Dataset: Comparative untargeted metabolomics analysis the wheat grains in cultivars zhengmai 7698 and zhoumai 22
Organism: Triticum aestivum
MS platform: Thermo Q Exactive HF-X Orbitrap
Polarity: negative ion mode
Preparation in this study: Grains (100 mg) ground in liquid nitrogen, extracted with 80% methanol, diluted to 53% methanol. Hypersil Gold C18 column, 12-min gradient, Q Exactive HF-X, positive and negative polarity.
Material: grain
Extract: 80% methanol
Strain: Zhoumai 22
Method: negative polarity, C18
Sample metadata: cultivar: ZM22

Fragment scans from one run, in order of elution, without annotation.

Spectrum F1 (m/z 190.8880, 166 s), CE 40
S, above 30% of base peak	111.0076; 102.9476; 146.9377; 87.0076
M, 10-30%	85.0283
W, below 10%	87.9241; 129.0182; 58.9578; 57.0334; 173.0084; 146.8981; 162.8926; 170.9870; 103.9189

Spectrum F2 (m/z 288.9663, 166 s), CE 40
S, above 30% of base peak	217.1998
M, 10-30%	188.9506; 288.9670; 174.9570; 252.7579; 260.9067; 274.0034

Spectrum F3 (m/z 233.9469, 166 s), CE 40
S, above 30% of base peak	118.0511; 101.9242; 88.9318

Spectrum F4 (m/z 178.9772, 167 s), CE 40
S, above 30% of base peak	134.9869; 90.9969; 178.9788
M, 10-30%	136.0143
W, below 10%	59.0126; 150.9531; 71.0126; 92.9943; 89.0238; 91.0218; 122.9591; 87.0082; 161.0463; 164.0118

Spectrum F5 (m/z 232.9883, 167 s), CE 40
S, above 30% of base peak	232.9871; 188.9976; 145.0076
M, 10-30%	214.9160; 96.9689; 164.9269; 116.9207; 214.9794
W, below 10%	96.9590; 111.0290; 136.9320; 204.7755

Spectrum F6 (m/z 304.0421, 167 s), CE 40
S, above 30% of base peak	215.9492
M, 10-30%	139.0017; 142.0512; 100.0400; 300.9703; 304.0438; 301.0082
W, below 10%	240.1155; 293.8348

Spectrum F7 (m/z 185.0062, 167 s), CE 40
S, above 30% of base peak	117.0182
M, 10-30%	73.0284; 156.9988
W, below 10%	57.9745; 99.0081; 131.0192; 140.8991; 156.8942; 159.0159; 140.9449

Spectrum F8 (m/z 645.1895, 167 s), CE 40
S, above 30% of base peak	216.9942
M, 10-30%	300.9999; 439.5300; 518.4113; 208.1357; 509.4237; 134.9381

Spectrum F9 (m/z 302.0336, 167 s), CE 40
S, above 30% of base peak	216.9422
M, 10-30%	302.0366; 148.0857

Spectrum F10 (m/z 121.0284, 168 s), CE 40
S, above 30% of base peak	121.0284
W, below 10%	62.3619

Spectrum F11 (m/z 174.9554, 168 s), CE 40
S, above 30% of base peak	146.9603; 118.9652
M, 10-30%	174.9553; 117.0182
W, below 10%	73.0283

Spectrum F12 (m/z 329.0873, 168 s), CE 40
S, above 30% of base peak	300.9895; 167.0356; 118.9881; 118.9155; 91.8845

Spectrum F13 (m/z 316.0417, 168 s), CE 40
S, above 30% of base peak	217.0858; 180.0683; 217.1113
M, 10-30%	300.9798; 219.8488; 248.0569; 56.9648

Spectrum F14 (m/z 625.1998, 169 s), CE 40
S, above 30% of base peak	300.9966; 161.1718; 50.0214; 54.9959; 104.8829

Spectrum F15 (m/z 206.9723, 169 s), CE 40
S, above 30% of base peak	139.0003; 162.9837
M, 10-30%	118.9920; 162.9247; 206.9735
W, below 10%	161.0447; 162.9998; 75.0021; 73.0289; 92.9952

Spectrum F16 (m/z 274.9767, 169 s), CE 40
S, above 30% of base peak	139.0002; 206.9880; 215.0905
M, 10-30%	215.1170
W, below 10%	192.9311; 228.9338; 246.9430

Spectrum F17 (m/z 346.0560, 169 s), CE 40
S, above 30% of base peak	214.1474; 214.1209; 346.0564; 78.9586; 300.9749
M, 10-30%	301.0164; 96.9689

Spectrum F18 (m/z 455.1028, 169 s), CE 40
S, above 30% of base peak	112.9847; 300.9865; 133.9889; 452.6564; 434.4955; 59.9413

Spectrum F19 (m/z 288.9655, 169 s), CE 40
S, above 30% of base peak	214.2263
M, 10-30%	214.2006; 188.9503; 174.9558; 200.9866
W, below 10%	148.1652; 109.0442; 54.0501

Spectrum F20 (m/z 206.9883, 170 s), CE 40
S, above 30% of base peak	139.0002; 162.9837
M, 10-30%	118.9919; 206.9908; 162.9247
W, below 10%	161.0448; 162.9995; 75.0020; 73.0283; 122.8944; 59.0130; 192.0440

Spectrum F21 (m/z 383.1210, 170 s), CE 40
S, above 30% of base peak	218.2331; 300.9984
M, 10-30%	383.1219; 180.0665

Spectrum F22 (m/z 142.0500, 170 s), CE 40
S, above 30% of base peak	53.9466; 51.9466; 69.0051; 107.0480; 74.0442; 89.0712; 123.1491; 73.0141; 84.0154; 61.0778; 59.0525; 63.9272; 56.9935; 54.8988; 74.0375

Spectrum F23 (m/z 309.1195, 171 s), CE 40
S, above 30% of base peak	309.1161; 146.0833; 300.9835
M, 10-30%	59.0129; 217.1205; 200.0719; 266.9900

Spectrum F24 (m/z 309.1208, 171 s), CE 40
S, above 30% of base peak	215.0023; 309.1168; 146.0828; 300.9975
M, 10-30%	217.1213
W, below 10%	56.0201; 93.0272

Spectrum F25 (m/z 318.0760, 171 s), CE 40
S, above 30% of base peak	214.1090; 300.9856
M, 10-30%	128.0355; 318.0805; 214.0839
W, below 10%	221.8461; 249.8447; 207.7591; 232.8299; 87.1015

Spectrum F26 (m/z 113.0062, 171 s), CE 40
S, above 30% of base peak	60.5921; 69.6387; 69.9062; 50.6376

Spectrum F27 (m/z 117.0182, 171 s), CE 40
S, above 30% of base peak	62.3828; 83.1488; 62.4002; 80.1604

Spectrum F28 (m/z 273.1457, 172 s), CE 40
S, above 30% of base peak	221.2316; 172.9784; 117.0193; 227.0690; 133.0145; 115.0033; 184.0630; 93.8656; 97.0416; 61.9254; 117.0104
M, 10-30%	61.0248

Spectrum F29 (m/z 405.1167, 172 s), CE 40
S, above 30% of base peak	300.9880; 111.0200; 200.9721
M, 10-30%	120.9049; 148.0780; 190.2190

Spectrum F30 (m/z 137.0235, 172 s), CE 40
S, above 30% of base peak	62.4108; 60.6780; 86.0728; 88.4535

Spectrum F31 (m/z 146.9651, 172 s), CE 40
S, above 30% of base peak	62.4110; 82.9028; 90.4766; 66.4533; 56.7306

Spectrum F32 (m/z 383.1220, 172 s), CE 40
S, above 30% of base peak	180.0675; 300.9917; 383.1256; 202.0508; 163.0405; 147.9075; 307.0879
M, 10-30%	112.0221; 146.8246; 309.2887

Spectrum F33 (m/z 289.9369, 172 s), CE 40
S, above 30% of base peak	268.7517; 86.1003; 88.0642; 121.0321

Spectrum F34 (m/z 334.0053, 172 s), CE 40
S, above 30% of base peak	306.0138; 288.0070; 266.0919; 169.7987; 183.1319; 128.8565; 149.0464

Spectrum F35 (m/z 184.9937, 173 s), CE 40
S, above 30% of base peak	117.0182
M, 10-30%	73.0283; 156.9988
W, below 10%	57.9746; 99.0085; 156.8957; 140.9007; 140.9447; 159.0166; 131.0198; 139.0023; 116.9282; 156.9556; 140.9602

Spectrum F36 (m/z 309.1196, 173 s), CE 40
S, above 30% of base peak	309.1158; 146.0829
M, 10-30%	300.9792; 59.0125; 217.1222

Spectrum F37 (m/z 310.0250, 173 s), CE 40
S, above 30% of base peak	264.0189; 190.0204; 218.0159
M, 10-30%	300.9818; 209.0150; 180.0667; 301.2541; 167.9858

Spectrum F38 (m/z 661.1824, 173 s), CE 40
S, above 30% of base peak	300.9921; 593.9200; 551.6791; 350.3015; 551.5865

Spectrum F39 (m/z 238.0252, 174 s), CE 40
S, above 30% of base peak	180.0662; 238.0270; 138.0562
M, 10-30%	194.0837; 163.0399; 119.0505; 176.0726; 150.0572; 127.1635; 179.9042; 122.9699

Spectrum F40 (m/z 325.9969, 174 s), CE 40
S, above 30% of base peak	279.9952; 189.9971; 298.0060; 300.9922; 251.9985; 236.0036; 156.8083; 254.7706; 192.0795
M, 10-30%	199.0578

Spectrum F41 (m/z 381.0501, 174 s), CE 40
S, above 30% of base peak	381.0542; 96.9598; 300.9797
M, 10-30%	313.8846; 167.9528

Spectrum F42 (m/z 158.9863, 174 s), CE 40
S, above 30% of base peak	130.9826; 102.9876
M, 10-30%	86.9927
W, below 10%	114.9876; 70.9976; 129.0195; 92.9953; 68.9950; 97.0655; 111.0086; 99.0084; 73.0288; 71.0132; 85.0288; 59.0128; 144.0058

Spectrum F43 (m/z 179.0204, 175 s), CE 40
S, above 30% of base peak	134.9869; 90.9969
W, below 10%	150.9530; 59.0127; 179.0197; 89.0233; 92.9956; 71.0125; 136.0165; 122.9595; 87.0086; 161.0462; 164.0124; 78.9585

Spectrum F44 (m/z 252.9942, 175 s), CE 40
S, above 30% of base peak	113.9549; 113.0255; 115.9937; 119.9992; 227.1003

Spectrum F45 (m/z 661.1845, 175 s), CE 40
S, above 30% of base peak	215.1946
M, 10-30%	300.9999
W, below 10%	589.3216; 107.0734

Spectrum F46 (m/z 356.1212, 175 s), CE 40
S, above 30% of base peak	89.0239; 215.1894; 300.9884; 205.0004; 215.1536
M, 10-30%	187.8023; 175.9633

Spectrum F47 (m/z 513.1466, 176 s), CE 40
S, above 30% of base peak	216.9780; 513.1539; 216.9527
M, 10-30%	53.9968

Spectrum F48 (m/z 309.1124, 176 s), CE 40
S, above 30% of base peak	217.0205; 309.1151; 146.0828
M, 10-30%	59.0128; 300.9834; 217.1205; 301.0162

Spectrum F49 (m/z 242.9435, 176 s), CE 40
S, above 30% of base peak	174.9552; 146.9602; 217.0365
M, 10-30%	118.9665
W, below 10%	87.0085; 72.0367; 76.9338

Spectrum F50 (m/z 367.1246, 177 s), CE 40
S, above 30% of base peak	300.9930; 367.1273
M, 10-30%	129.8759; 217.1170; 117.0546; 66.0785

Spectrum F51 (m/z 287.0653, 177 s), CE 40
S, above 30% of base peak	241.0830; 219.0806; 157.0784
M, 10-30%	167.0485; 125.0228; 226.1112

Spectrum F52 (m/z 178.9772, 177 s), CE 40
S, above 30% of base peak	134.9869; 90.9969; 178.9792
M, 10-30%	150.9532
W, below 10%	92.9945; 71.0127; 59.0126; 89.0241; 122.9596; 136.0162; 164.0122; 87.0081; 161.0466; 108.0216; 135.0454

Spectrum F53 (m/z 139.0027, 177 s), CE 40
S, above 30% of base peak	51.0050; 59.0419; 105.0275

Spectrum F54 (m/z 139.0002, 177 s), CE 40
S, above 30% of base peak	61.5162; 86.5111; 62.3641; 55.2619; 64.9173; 53.2424

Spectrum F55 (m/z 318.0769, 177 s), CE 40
S, above 30% of base peak	300.9738; 301.0148; 318.0800; 128.0349; 97.8844; 181.0252; 289.8867; 67.9970; 79.0113

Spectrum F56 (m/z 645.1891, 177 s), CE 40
S, above 30% of base peak	215.9539
M, 10-30%	300.9875; 645.1973; 617.0268; 233.2150; 62.0674

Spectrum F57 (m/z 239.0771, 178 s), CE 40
S, above 30% of base peak	215.0094; 215.0359; 102.9565; 210.8975
M, 10-30%	96.9600; 128.0361; 182.1698

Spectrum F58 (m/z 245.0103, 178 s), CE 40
S, above 30% of base peak	220.0151; 245.0121; 142.9788; 220.0408; 227.0016; 201.1264; 129.1039; 78.9584
M, 10-30%	117.0018; 52.0233

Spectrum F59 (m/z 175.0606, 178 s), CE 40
S, above 30% of base peak	146.9601; 118.9651

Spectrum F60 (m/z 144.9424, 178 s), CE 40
S, above 30% of base peak	62.3999; 56.0486; 120.9194; 132.8177; 96.9607; 71.3891; 98.1978; 106.7436

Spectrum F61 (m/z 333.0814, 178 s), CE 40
S, above 30% of base peak	217.1969
M, 10-30%	300.9833; 145.1463; 87.0091; 256.9610; 134.8461
W, below 10%	53.0734

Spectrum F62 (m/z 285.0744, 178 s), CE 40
S, above 30% of base peak	215.7910
M, 10-30%	216.9668
W, below 10%	57.0390; 97.1065

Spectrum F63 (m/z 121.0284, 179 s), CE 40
S, above 30% of base peak	121.0285
W, below 10%	63.4429; 68.7302; 51.5370; 70.8694
